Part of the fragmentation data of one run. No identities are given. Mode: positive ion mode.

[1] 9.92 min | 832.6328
strong (>30%): 832.630
medium (5-30%): 563.463 581.234 583.253
weak (<5%): 564.466 664.453 779.555 789.487 790.487 829.532

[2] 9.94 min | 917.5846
strong (>30%): 551.263 552.268 639.281 917.584
medium (5-30%): 553.273 607.254 638.274 640.285 830.575 831.579

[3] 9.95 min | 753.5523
strong (>30%): 753.552
medium (5-30%): 497.304 498.312
weak (<5%): 239.222 313.262 314.258 339.282 475.321 681.287 751.553

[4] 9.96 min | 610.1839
strong (>30%): 239.078 284.996 299.049 355.061 356.061
medium (5-30%): 149.020 221.066 266.984 281.037 357.059

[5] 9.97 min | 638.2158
strong (>30%): 355.060 356.062 365.311 366.296 552.268
medium (5-30%): 115.056 284.997 299.050 635.467 638.215

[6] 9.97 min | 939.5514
strong (>30%): 573.234 574.240 660.244 661.247
medium (5-30%): 541.206 575.240 591.243 601.231 662.246 939.554

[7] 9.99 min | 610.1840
strong (>30%): 239.078 284.996 299.049 355.060 356.061
medium (5-30%): 149.020 167.032 221.066 281.038 357.059

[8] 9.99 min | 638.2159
strong (>30%): 70.030 115.057 237.069 239.077 297.166 355.062 365.310 383.316 636.108 638.210

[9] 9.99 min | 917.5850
strong (>30%): 551.264 552.269 639.282 917.583
medium (5-30%): 553.273 579.258 607.257 640.286 885.559 886.559

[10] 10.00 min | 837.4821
strong (>30%): 837.482
medium (5-30%): 581.235 583.253
weak (<5%): 563.465 564.463 582.243 584.254 613.484 834.587 835.467

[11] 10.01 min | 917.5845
strong (>30%): 579.259 639.282 885.559 917.585
medium (5-30%): 552.270 565.243 580.263 607.256 640.285 886.561

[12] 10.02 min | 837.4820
strong (>30%): 837.481
medium (5-30%): 581.236 583.253
weak (<5%): 270.972 563.463 564.472 582.241 584.256 789.483 835.466

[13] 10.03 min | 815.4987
strong (>30%): 589.480 590.482 812.469
medium (5-30%): 351.238 353.254 577.264 591.483 811.464 813.469 815.501

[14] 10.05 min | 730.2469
strong (>30%): 237.062
medium (5-30%): 238.063 239.060 311.087

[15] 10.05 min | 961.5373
strong (>30%): 579.221 623.212 624.215 651.208 652.209 682.227 683.229
medium (5-30%): 580.225 625.213 684.228

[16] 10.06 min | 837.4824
strong (>30%): 837.482
medium (5-30%): 581.234 583.253
weak (<5%): 270.977 369.077 563.462 579.277 582.239 584.255 629.225

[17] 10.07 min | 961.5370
strong (>30%): 579.222 623.212 624.215 651.208 682.227 683.230
medium (5-30%): 580.223 625.214 652.211 684.231

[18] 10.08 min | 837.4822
strong (>30%): 837.481
medium (5-30%): 583.251
weak (<5%): 299.047 355.062 356.057 371.091 563.467 581.230 582.246 629.210

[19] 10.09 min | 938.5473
strong (>30%): 601.230 602.232
medium (5-30%): 555.186 603.231 629.224 660.244 661.248 879.532 880.538 938.548

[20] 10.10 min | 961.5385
strong (>30%): 579.221 623.212 624.216 651.207 652.210 682.227 683.230
medium (5-30%): 580.222 625.217 684.230

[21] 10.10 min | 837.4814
strong (>30%): 837.481
medium (5-30%): 581.238 583.251
weak (<5%): 223.048 299.052 355.061 356.060 563.461 584.256 835.473

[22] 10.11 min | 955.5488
strong (>30%): 579.222 623.211 627.208 628.213 643.205 645.219 646.222 675.234 677.246 682.226

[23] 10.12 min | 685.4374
strong (>30%): 685.438

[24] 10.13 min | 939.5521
strong (>30%): 601.229 602.231 629.227 659.272 869.226 870.228 871.227
medium (5-30%): 373.063 541.118 660.250

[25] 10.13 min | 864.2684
strong (>30%): 237.062 299.050 355.060 356.061 359.019 371.093
medium (5-30%): 223.046 284.996 357.059 429.083

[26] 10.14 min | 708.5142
strong (>30%): 495.263 496.266 551.327 552.330 607.391 608.394 663.455 664.458
medium (5-30%): 439.198 553.333

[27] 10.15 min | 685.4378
strong (>30%): 685.437

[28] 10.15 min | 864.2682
strong (>30%): 237.062 299.049 355.061 356.061 359.019 371.092
medium (5-30%): 284.996 357.059 372.094 429.082

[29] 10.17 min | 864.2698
strong (>30%): 237.062 299.049 355.060 356.061 359.019 371.093
medium (5-30%): 223.046 284.996 357.059 429.083

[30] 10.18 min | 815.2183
strong (>30%): 239.078 299.049 355.060 356.062 589.480
medium (5-30%): 221.066 281.039 284.996 357.059 590.482

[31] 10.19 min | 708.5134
strong (>30%): 495.262 551.328 552.330 607.391 608.399 663.455 664.457
medium (5-30%): 439.201 496.266 609.402

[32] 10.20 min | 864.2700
strong (>30%): 237.062 299.049 355.061 356.061 359.020 371.092
medium (5-30%): 223.046 284.996 357.059 429.083

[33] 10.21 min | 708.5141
strong (>30%): 495.262 551.328 552.331 607.390 608.394 663.453 664.458
medium (5-30%): 439.196 496.264 665.461

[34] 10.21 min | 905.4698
strong (>30%): 837.482 838.484
medium (5-30%): 839.487 840.487
weak (<5%): 583.250 905.459

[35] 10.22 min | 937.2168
strong (>30%): 541.117 601.229 602.231 869.222 870.226 871.223
medium (5-30%): 373.065 603.234 660.250 872.225

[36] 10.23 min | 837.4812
strong (>30%): 837.481
medium (5-30%): 581.236 583.251
weak (<5%): 223.045 270.971 299.051 355.058 582.238 584.252 585.257

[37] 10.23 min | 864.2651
strong (>30%): 237.063 299.049 355.060 356.062 359.019 371.091 589.479
medium (5-30%): 284.995 429.085 590.484

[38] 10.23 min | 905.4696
strong (>30%): 837.481 838.486
medium (5-30%): 839.486
weak (<5%): 581.238 583.250 840.483 905.467

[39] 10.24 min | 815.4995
strong (>30%): 589.480 590.482
medium (5-30%): 351.240 355.059 577.263 591.486 811.464 812.467 813.472 815.496

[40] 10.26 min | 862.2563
strong (>30%): 237.063 299.050 355.061 356.063 371.091 589.481 590.484 815.498
medium (5-30%): 359.019 429.083

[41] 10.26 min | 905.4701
strong (>30%): 837.480 838.485
medium (5-30%): 839.487
weak (<5%): 581.232 583.250 840.485 905.462

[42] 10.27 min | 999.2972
strong (>30%): 299.049 355.060 356.062 359.019 371.092 429.082
medium (5-30%): 223.046 357.058 430.084 445.115

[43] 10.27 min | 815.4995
strong (>30%): 589.480 590.482
medium (5-30%): 351.241 355.061 577.268 591.482 811.474 812.468 813.469 815.498

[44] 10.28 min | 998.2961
strong (>30%): 299.049 355.061 356.062 359.020 371.093 429.083
medium (5-30%): 357.059 372.094 430.083 445.116

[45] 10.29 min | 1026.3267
strong (>30%): 541.119 542.119
medium (5-30%): 299.050 467.098 507.090 543.117 581.111 615.140 616.138 617.138

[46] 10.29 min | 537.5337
strong (>30%): 282.266
medium (5-30%): 225.025 281.281 283.270 299.293
weak (<5%): 223.047 254.232 300.295 534.370 537.532

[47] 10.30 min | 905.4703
strong (>30%): 837.483 838.486
medium (5-30%): 839.486 840.492 905.474
weak (<5%): 581.237 583.254

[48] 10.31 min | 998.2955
strong (>30%): 355.060 359.020 371.093 429.081
medium (5-30%): 299.050 356.060 357.059 372.093 430.084 445.115

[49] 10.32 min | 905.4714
strong (>30%): 837.482 838.487
medium (5-30%): 839.485 840.488
weak (<5%): 581.241 583.255 905.471

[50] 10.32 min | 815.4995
strong (>30%): 589.479 590.483
medium (5-30%): 351.240 353.260 577.261 579.279 591.486 812.469 813.466 815.501

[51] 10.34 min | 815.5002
strong (>30%): 589.479 590.483
medium (5-30%): 351.244 577.261 591.485 812.469 813.484 815.500
weak (<5%): 353.258 811.465

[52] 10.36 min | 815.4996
strong (>30%): 589.480 590.484
medium (5-30%): 351.240 353.258 577.265 591.484 812.467 813.465 815.501
weak (<5%): 811.463

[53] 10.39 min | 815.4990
strong (>30%): 589.479 590.483
medium (5-30%): 351.242 353.258 577.260 591.492 812.467 813.473 815.499
weak (<5%): 579.277

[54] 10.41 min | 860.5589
strong (>30%): 589.480 590.484 815.497
medium (5-30%): 237.063 299.049 351.239 355.059 577.266 816.508 817.502

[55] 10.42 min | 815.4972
strong (>30%): 589.479 590.482
medium (5-30%): 351.240 353.257 577.262 591.481 812.469 813.470 815.502
weak (<5%): 579.276

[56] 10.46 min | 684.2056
strong (>30%): 225.026 239.079 341.007 355.060 359.019 360.019 429.084 430.083
medium (5-30%): 149.019 299.049

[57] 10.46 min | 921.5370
strong (>30%): 625.221 626.226 627.219 643.230
medium (5-30%): 355.058 628.226 644.239 645.229 837.485 921.537

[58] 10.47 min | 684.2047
strong (>30%): 225.025 239.078 341.007 355.060 359.020 429.082 430.082
medium (5-30%): 221.066 299.049 360.019

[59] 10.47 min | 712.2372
strong (>30%): 551.327 608.397 709.561 710.564
medium (5-30%): 495.264 496.265 552.329 607.388 641.510 664.455

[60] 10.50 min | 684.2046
strong (>30%): 225.025 239.078 341.008 355.061 359.020 360.020 429.083
medium (5-30%): 221.067 299.049 430.083

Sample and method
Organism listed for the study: Rivulariaceae
Mass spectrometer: maXis
Study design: Extracts and solid-phase extraction (SPE) fractions of cyanobacteria (Rivulariaceae) were analysed by LC-MS/MS for molecular networking. The runs include crude extracts, SPE fractions, methanol blanks and QC samples; no treatment comparison is designed.
This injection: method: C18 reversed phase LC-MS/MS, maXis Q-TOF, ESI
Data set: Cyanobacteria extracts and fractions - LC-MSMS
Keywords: Rivulariaceae, Cyanobacteria
Accession: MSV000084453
